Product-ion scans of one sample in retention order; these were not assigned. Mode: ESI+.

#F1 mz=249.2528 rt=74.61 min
118.1223=36
132.1378=100

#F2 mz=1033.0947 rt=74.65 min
93.0392=51
109.1001=72
123.1174=78
155.8213=43
187.2034=41
217.1466=44
230.2079=46
318.6714=42
330.6942=37
333.9220=42
433.4087=44
465.6654=47
527.5581=47
597.2516=45
700.5615=52
744.6197=43
782.3255=54
961.4975=46
1015.0277=100

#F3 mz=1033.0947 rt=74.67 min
537.7058=10
633.8056=11
731.9768=15
733.9554=20
739.0187=14
745.8391=22
759.9559=38
761.9304=13
773.8639=30
926.1099=12
945.1301=9
950.3409=10
961.1727=19
968.0768=29
980.2650=23
984.0115=17
991.2158=13
998.2349=18
1000.0895=55
1003.3423=11
1015.1956=100
1016.0754=82

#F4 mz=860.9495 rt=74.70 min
492.4324=2
580.8837=1
604.8239=2
800.9803=1
814.9495=2
824.7789=2
829.0570=1
842.6244=9
843.4373=26
844.0756=100

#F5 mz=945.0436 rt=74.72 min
239.1605=2
267.2559=2
588.9111=1
620.8126=2
650.8357=4
660.9601=1
675.8705=2
676.8934=4
689.0535=1
702.5839=1
885.0676=3
886.1334=2
887.0717=4
895.1036=1
898.1464=1
899.0760=3
909.3036=2
910.2382=5
913.2460=1
926.6542=23
927.4166=43
928.1914=100

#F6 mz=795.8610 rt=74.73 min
132.1378=14
184.0728=1
352.3925=2
646.7202=1
664.7299=100
795.8511=12

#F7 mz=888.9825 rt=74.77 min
300.3725=4
548.7681=2
562.7457=2
564.6620=3
566.6436=3
589.6040=5
604.8137=3
620.7083=2
622.9080=3
650.5457=2
774.0236=2
828.9156=4
829.8398=5
830.9867=4
843.2438=3
847.2435=2
853.0956=3
854.0760=7
871.0498=50
872.0712=100
872.7698=5
879.8834=3

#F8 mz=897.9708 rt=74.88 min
561.7271=9
575.7721=10
589.8155=9
603.8668=9
617.7031=8
631.8207=9
645.8617=10
659.8322=8
673.9703=9
687.8292=8
701.9578=9
715.9341=12
757.9303=11
771.9413=10
785.9885=8
814.1787=8
827.9861=11
842.1862=13
871.1130=25
879.5283=8
880.1509=100
881.0269=17

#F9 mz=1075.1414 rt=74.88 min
95.0855=73
109.1006=100
110.1485=50
115.0752=60
123.1166=65
199.1934=57
203.9266=57
365.1581=54
600.7023=50
665.6834=55
1014.3775=57

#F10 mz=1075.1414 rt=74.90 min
690.9598=6
714.6866=7
775.9601=10
802.1737=6
888.9358=8
943.3304=6
949.3290=6
998.0225=34
1001.3746=8
1006.2838=6
1008.2140=6
1010.3229=11
1014.6743=11
1017.1913=15
1019.1779=7
1022.0573=7
1027.9735=93
1033.1313=14
1039.1389=15
1040.4476=12
1057.2155=100
1058.0927=48

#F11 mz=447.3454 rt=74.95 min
85.0612=10
99.0884=9
141.0473=52
148.9323=3
289.0967=100
307.1648=27
429.4499=4
431.1294=6

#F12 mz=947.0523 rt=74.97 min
197.2054=1
240.2581=1
337.3370=1
356.3919=5
647.9532=1
849.1423=1
850.1682=2
884.0302=1
886.7163=3
887.6703=1
888.8296=2
894.1547=1
910.7948=2
912.1515=4
928.1035=6
929.3026=39
930.2214=100

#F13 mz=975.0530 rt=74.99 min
789.3323=2
877.0698=1
912.2872=2
914.6865=1
940.1658=4
956.2783=1
957.2146=8
958.1838=100
958.8584=5

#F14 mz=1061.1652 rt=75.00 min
106.8869=59
109.1010=62
123.1170=79
145.0659=54
168.0819=53
236.0048=59
282.1116=53
338.6725=54
356.3106=56
372.0671=63
381.9298=53
399.4754=54
461.3627=61
464.7370=58
495.4948=70
579.3743=58
589.5170=61
591.0811=54
676.2166=53
704.0107=68
1005.9218=83
1043.0770=100

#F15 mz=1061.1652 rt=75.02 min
356.6846=1
649.8364=1
710.9874=1
734.9579=1
929.6949=1
963.4285=1
1001.2384=4
1002.0420=2
1003.1807=2
1006.1682=3
1008.4269=2
1012.2214=1
1017.2714=2
1022.6228=1
1024.6714=2
1025.4312=7
1026.3025=8
1029.3894=2
1042.2734=2
1043.2897=100
1044.2467=9

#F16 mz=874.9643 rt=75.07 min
184.1314=2
562.6619=4
575.7594=6
577.5377=6
590.8875=5
591.7038=3
601.7664=6
618.7483=4
619.8699=2
689.7748=4
840.0045=4
856.9863=41
858.0525=100
858.8372=3

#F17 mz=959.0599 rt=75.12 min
267.1386=2
564.6091=2
576.5984=2
631.7456=3
648.7581=2
659.7491=2
674.9049=2
865.6675=2
871.5106=2
898.4604=2
899.1710=9
901.0243=3
906.1395=2
913.0785=2
923.1257=5
924.0898=14
925.0809=2
926.9991=2
929.2255=2
940.1633=4
941.1769=37
942.1838=100

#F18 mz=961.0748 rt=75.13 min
94.0172=31
97.1010=58
98.0114=28
109.1011=50
121.9743=33
129.9242=38
171.1163=100
226.9858=46
255.0180=72
259.7127=33
406.3073=33
452.9592=35
498.2093=38
530.5594=34
537.1957=33
589.8862=40
601.6442=32
705.4014=35
862.9174=57
863.9123=67
942.9603=64

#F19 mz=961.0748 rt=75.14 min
575.7742=2
605.7592=7
633.7847=4
638.8884=3
659.8235=3
661.7786=3
663.7446=3
687.9917=2
718.9761=3
873.1687=2
874.0122=3
900.9380=12
901.8947=4
903.0983=2
925.1234=5
926.0752=30
927.0050=6
929.1575=3
942.4485=7
943.3114=47
944.1047=100
945.0463=15

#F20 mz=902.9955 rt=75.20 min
590.8347=14
591.8464=4
603.7483=7
646.9164=8
647.8987=4
885.1481=50
886.1589=100

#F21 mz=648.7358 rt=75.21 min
647.7244=23
648.3071=1
648.3557=1
648.4072=1
648.4532=1
648.5066=1
648.5565=1
648.7350=100
648.9542=1
649.0057=1

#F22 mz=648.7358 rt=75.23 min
648.2504=44
648.9733=100

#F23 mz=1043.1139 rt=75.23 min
149.1930=35
161.9864=34
175.8432=28
184.0719=100
198.1364=33
303.2735=33
311.6859=28
340.2684=44
376.3497=26
418.7024=31
538.5834=49
902.9632=32
969.0679=42
1021.3996=32

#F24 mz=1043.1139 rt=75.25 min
604.8073=2
687.6782=14
715.7964=8
719.0405=3
732.8414=2
910.0580=2
923.0762=2
957.1077=2
969.2823=12
983.1449=4
984.2456=3
985.3464=3
990.3553=12
998.5459=2
1001.0902=2
1007.2825=7
1008.2347=100
1009.2738=3
1011.0507=2
1013.2313=2
1025.1512=45
1026.1488=43

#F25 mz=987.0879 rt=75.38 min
239.1961=1
253.3022=1
631.7990=2
650.8588=1
659.7765=6
687.7275=3
866.1724=2
913.1511=1
927.0632=6
928.1699=2
929.2107=2
941.2620=2
943.9546=1
944.9495=1
950.7228=2
951.6638=3
952.3663=5
954.9532=3
966.2629=2
968.4703=9
969.3767=39
970.2244=100

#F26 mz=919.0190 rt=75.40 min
548.8082=3
562.8037=3
590.8461=6
595.0201=5
617.8807=3
648.9198=3
679.9447=3
802.1990=3
814.9899=4
841.4086=7
844.8408=3
858.9603=20
859.8472=10
860.8433=3
873.2030=5
874.0345=4
883.5651=19
884.2927=6
887.9839=4
901.0406=73
902.1073=100
903.1232=5

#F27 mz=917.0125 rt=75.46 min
510.5844=2
563.3845=2
592.2998=3
595.0865=2
608.7413=2
617.8958=2
618.8173=3
661.7751=2
744.6785=2
800.7948=3
814.9409=2
827.7802=2
840.9546=4
843.0106=4
856.9551=2
881.1060=4
881.9744=5
882.8522=3
885.3535=3
887.3430=2
899.1154=60
900.1989=100

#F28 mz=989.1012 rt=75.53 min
95.0849=59
97.1010=100
111.1161=38
114.1243=29
115.1144=28
125.1323=42
142.8575=28
186.0790=28
247.9423=33
263.1266=31
330.2585=31
451.2115=33
547.3453=29
659.5038=30
746.0076=34
820.3591=34
970.9935=73

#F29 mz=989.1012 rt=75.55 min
281.2691=2
555.4673=1
597.5255=1
633.7312=2
652.8214=1
660.8040=2
671.5604=1
715.8682=2
776.9069=1
815.4132=2
900.6660=1
915.1326=1
926.1306=1
928.9110=8
929.5385=2
947.2771=1
953.2925=4
954.1674=3
970.2382=9
971.2919=41
972.2743=100
973.3820=2

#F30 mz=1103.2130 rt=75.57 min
243.2609=6
552.6253=5
570.0537=6
695.6262=8
771.9570=6
780.2476=6
797.0602=7
797.9202=6
830.9077=6
853.0306=10
913.2626=7
937.2113=6
988.8881=9
1017.1890=7
1042.9226=7
1044.0884=16
1047.1973=6
1048.1790=13
1061.0547=6
1071.3231=9
1085.4412=100
1086.3907=15

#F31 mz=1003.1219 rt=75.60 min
106.8936=54
120.0445=40
153.8474=33
161.0335=33
184.0729=100
277.3000=39
434.4752=43
438.6945=38
493.6596=42
569.0557=35
587.1271=35
597.9616=33
599.9254=42
732.3272=39
742.6709=41
833.1910=35
877.9223=40
949.7366=40

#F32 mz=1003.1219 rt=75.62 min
477.1245=11
648.7910=9
671.5646=9
746.9381=9
818.0570=9
849.2230=11
860.0946=8
870.9568=13
873.9735=10
898.0284=8
905.3378=13
927.0139=9
929.6135=9
943.1415=19
957.3372=14
962.1580=10
967.0558=20
968.1797=24
973.2638=13
978.7709=8
985.2404=100
986.2294=78

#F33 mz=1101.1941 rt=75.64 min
477.8644=8
689.8574=7
715.7316=5
732.9448=6
743.8383=8
832.9120=7
857.2860=6
919.1674=6
1004.2870=8
1041.4768=11
1043.2355=12
1044.2474=7
1045.2697=7
1048.3877=14
1055.5045=6
1058.2054=6
1059.7041=6
1063.1619=7
1065.5656=15
1066.4985=37
1083.3051=82
1084.2644=100

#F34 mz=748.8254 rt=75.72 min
184.0726=38
185.0753=1
282.3148=4
300.3250=100
310.3450=1
328.3565=3
338.3770=46
385.2687=1
576.6462=2
618.6896=3
660.7342=5
748.8322=19

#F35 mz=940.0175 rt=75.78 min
309.2070=5
449.5237=6
519.7051=5
589.8129=7
603.8674=6
631.7358=8
642.8444=5
643.7969=6
645.6600=10
671.9382=8
729.9387=7
772.0327=6
786.0334=5
814.2004=6
842.1664=5
856.1423=6
866.1810=8
870.1147=8
884.1183=5
913.1934=30
922.1917=100
923.1589=13

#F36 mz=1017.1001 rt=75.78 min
106.8907=62
141.9348=42
168.8160=35
184.0769=44
196.1462=35
264.0601=43
272.7474=38
335.0136=44
356.2368=42
411.1918=44
892.8806=43
930.6356=52
999.0269=100

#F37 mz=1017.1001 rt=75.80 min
560.9194=3
583.6057=2
596.1002=2
707.8419=3
715.7982=2
857.3531=4
860.9816=4
881.5784=2
918.9764=4
920.0630=3
923.2103=2
957.1317=7
958.0288=3
959.1282=3
975.2301=3
981.3571=5
982.2234=10
995.6117=2
999.2972=30
1000.2449=100
1000.9252=7
1007.7035=4

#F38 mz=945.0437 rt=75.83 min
97.1009=15
111.1165=8
125.1314=7
127.1539=5
153.8765=4
156.8313=4
184.0724=15
266.2414=5
283.8470=5
356.3824=5
404.9303=5
507.1152=4
527.2463=5
759.3969=5
833.4861=4
927.0498=6
945.0415=100

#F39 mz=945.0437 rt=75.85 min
589.9440=1
869.2634=2
883.1003=1
884.9984=2
885.8459=4
886.9529=1
910.0300=2
913.2014=2
926.2731=3
927.1880=23
928.2156=100
928.9371=1

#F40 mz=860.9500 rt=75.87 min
184.0729=1
272.2940=1
282.3147=2
296.3303=6
300.3253=24
324.3628=1
328.3565=2
338.3770=2
352.3927=3
356.3876=14
842.9395=4
860.9492=100

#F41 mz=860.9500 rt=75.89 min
296.3551=7
300.3707=63
843.0928=100
844.0922=58

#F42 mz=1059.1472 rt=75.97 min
138.0562=39
201.1266=100
248.1093=38
269.7463=38
323.6572=38
325.7409=34
355.2470=34
365.7089=38
449.2411=35
1017.8959=35

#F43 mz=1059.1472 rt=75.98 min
1006.3096=2
1024.2474=1
1041.3701=7
1042.2577=100
1043.0077=1

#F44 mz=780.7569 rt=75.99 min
133.0854=8
146.9809=9
162.0136=5
165.0478=5
184.0726=100
223.0723=5
268.7358=6
389.3056=16
453.3762=7
527.4673=6
573.1743=6
738.6769=7

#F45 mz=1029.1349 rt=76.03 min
211.1340=5
625.5142=5
732.9351=6
911.1848=9
913.1895=5
931.1393=6
934.9924=5
969.4211=13
971.0691=5
973.2356=5
983.2301=6
984.7706=9
987.5081=5
993.1683=7
994.2151=11
995.4370=5
997.2902=5
999.2004=20
1011.2020=92
1012.2756=100
1013.1855=5
1020.8186=5

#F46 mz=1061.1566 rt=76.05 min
253.1171=2
670.7675=3
698.7947=2
751.6221=4
754.9003=2
769.9740=2
777.8003=3
907.0676=5
916.0828=3
966.0876=2
974.0643=3
976.8339=2
986.6617=2
1001.2854=3
1003.1682=5
1013.8175=2
1016.2704=2
1026.4281=2
1031.1948=3
1043.2239=14
1044.2750=100
1045.2407=3

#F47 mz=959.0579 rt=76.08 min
646.8612=22
647.8756=18
941.2772=65
942.2476=100

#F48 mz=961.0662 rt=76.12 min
647.9757=19
925.8715=25
942.2095=52
943.4000=82
944.1786=100

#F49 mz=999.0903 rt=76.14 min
589.7344=1
702.9619=2
727.1888=1
730.8602=1
759.0844=1
827.7649=1
899.3370=1
901.2253=4
919.3943=2
937.1699=2
939.1243=5
941.3322=3
953.0847=2
954.3632=1
955.4241=2
957.1628=1
963.1689=1
964.2556=5
969.2939=2
981.1595=24
982.2703=30
999.0920=100

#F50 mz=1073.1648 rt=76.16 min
686.8916=4
689.0278=3
746.6324=3
769.9482=2
773.8143=3
784.4327=2
827.1353=3
830.7958=3
891.0002=6
971.1285=4
1003.0891=2
1010.3230=3
1012.9805=6
1015.0100=4
1016.2405=2
1020.3630=2
1026.1156=2
1037.4231=3
1038.2463=4
1055.1952=26
1056.2507=100
1057.2289=6

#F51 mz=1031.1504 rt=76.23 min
98.8631=72
107.8436=66
112.1054=65
130.1514=67
175.1444=86
236.0069=64
256.7403=65
467.5223=70
557.9641=94
603.3089=72
618.6422=80
684.2609=70
725.7174=66
967.4619=80
1013.0408=100
1019.0281=67

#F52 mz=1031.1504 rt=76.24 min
307.2588=3
640.7653=3
728.8573=5
764.1384=4
768.7003=3
856.5685=4
898.9039=3
929.3043=4
934.2084=4
946.8306=15
956.3856=3
957.3129=5
971.1680=4
971.8417=6
994.9545=3
996.2401=5
1001.3220=3
1012.4971=4
1013.1943=57
1014.2351=100
1021.3274=4
1022.4757=3

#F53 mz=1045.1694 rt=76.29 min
546.7925=10
574.5558=20
697.5024=9
724.6714=15
753.7048=11
804.8892=11
809.2111=13
862.9135=12
879.1089=10
892.1530=10
942.5862=10
948.2889=11
985.0353=34
985.7816=21
992.4934=10
1001.0897=10
1005.2306=10
1010.2646=22
1018.4722=16
1027.0626=72
1028.3412=100
1029.4374=13

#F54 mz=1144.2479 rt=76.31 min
720.3557=9
818.0403=15
844.0861=16
888.9585=9
891.2424=11
892.7295=14
917.2676=17
992.0986=14
1003.2153=14
1021.5742=9
1057.3741=9
1073.3167=16
1087.8483=40
1089.0490=18
1092.1210=18
1100.0336=9
1101.4476=11
1102.2250=21
1113.5148=9
1125.4054=13
1127.5177=100
1128.4291=52

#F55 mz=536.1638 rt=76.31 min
147.0651=3
149.0443=40
167.0549=12
221.0834=10
223.0628=11
225.0420=2
239.0941=6
281.0503=59
297.0812=3
299.0609=100
320.9200=1
326.9640=3
341.0167=8
344.9751=10
355.0677=2
359.0273=16
415.0353=56
417.8553=3
451.8605=1
476.8688=10
503.1051=12

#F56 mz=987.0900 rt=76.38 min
197.2033=1
253.1597=1
281.1447=1
295.2428=1
600.7954=1
631.8867=1
659.8581=2
926.6316=3
927.4208=1
928.9225=2
930.0056=1
945.2761=1
950.9597=1
952.1249=2
968.5367=8
969.3806=25
970.2024=100

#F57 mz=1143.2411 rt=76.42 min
493.6750=9
695.6965=10
789.2975=12
829.3094=11
867.0643=11
887.0272=13
891.9277=21
965.9468=10
981.1794=10
985.2123=11
996.8693=12
1044.0472=15
1060.1307=10
1067.3269=20
1087.3060=14
1107.7604=19
1108.4052=9
1111.3899=17
1125.3734=100
1126.5398=76
1127.4515=9
1141.4381=13

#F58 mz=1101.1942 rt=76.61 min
1042.1700=2
1048.3694=1
1066.2800=2
1083.3225=5
1084.3477=100
1085.0199=6

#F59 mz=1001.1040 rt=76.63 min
577.3543=6
630.6195=5
636.8901=5
672.9214=5
684.5602=5
721.8960=7
839.9899=7
852.2930=6
860.0983=9
888.4053=8
897.9960=9
904.1694=6
939.3131=14
941.0571=14
942.5736=9
955.4192=13
966.1647=8
969.1473=12
971.1472=5
983.1514=100
984.1775=80
985.4557=6

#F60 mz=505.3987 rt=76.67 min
223.1066=4
281.1301=7
282.1327=4
283.0799=8
307.3298=4
343.2270=5
345.2364=3
361.4020=4
411.4215=3
415.3186=4
417.1984=16
420.3294=4
421.4376=4
428.3813=3
445.2881=13
447.4550=14
459.4255=5
461.4667=6
469.5500=5
487.5636=100
488.4521=26
497.0620=12

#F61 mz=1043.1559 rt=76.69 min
275.2096=6
623.9185=6
687.7424=29
715.8197=7
726.1294=6
730.8180=11
775.9293=7
790.8124=8
860.2236=8
874.7367=8
885.5532=6
914.3097=6
964.9315=6
968.9703=7
983.4973=32
989.4045=7
999.4318=8
1007.1414=20
1008.3790=12
1024.6086=14
1025.3751=100
1026.2733=90

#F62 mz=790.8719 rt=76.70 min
120.9660=1
121.0277=2
125.0000=1
133.0854=1
164.0080=1
184.0726=63
185.0759=10
186.0768=4
282.3144=3
300.3250=100
328.3553=3
338.3767=25
534.5956=3
605.5465=1
649.5157=3
660.7335=2
702.7807=2
772.8524=2
790.8737=44

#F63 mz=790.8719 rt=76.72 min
184.1107=13
301.3380=10
468.7175=4
492.7243=7
534.8242=11
576.8681=5
591.5886=11
605.7678=100
618.8546=5
649.7758=19
650.7556=5
660.8298=8
703.0969=10
717.1475=4
731.8394=4
732.8383=4
747.7491=8
754.5795=5
755.7697=5
772.9327=45
773.9312=40
774.7743=4

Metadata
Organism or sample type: Homo sapiens
Mass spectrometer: LTQ Orbitrap Velos
Preparation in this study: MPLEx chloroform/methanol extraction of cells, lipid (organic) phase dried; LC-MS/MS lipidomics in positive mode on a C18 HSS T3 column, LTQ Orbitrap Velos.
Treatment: mock infection (control)
Material: primary lung fibroblasts
Method: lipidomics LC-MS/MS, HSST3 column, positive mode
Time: 0 h
Dataset: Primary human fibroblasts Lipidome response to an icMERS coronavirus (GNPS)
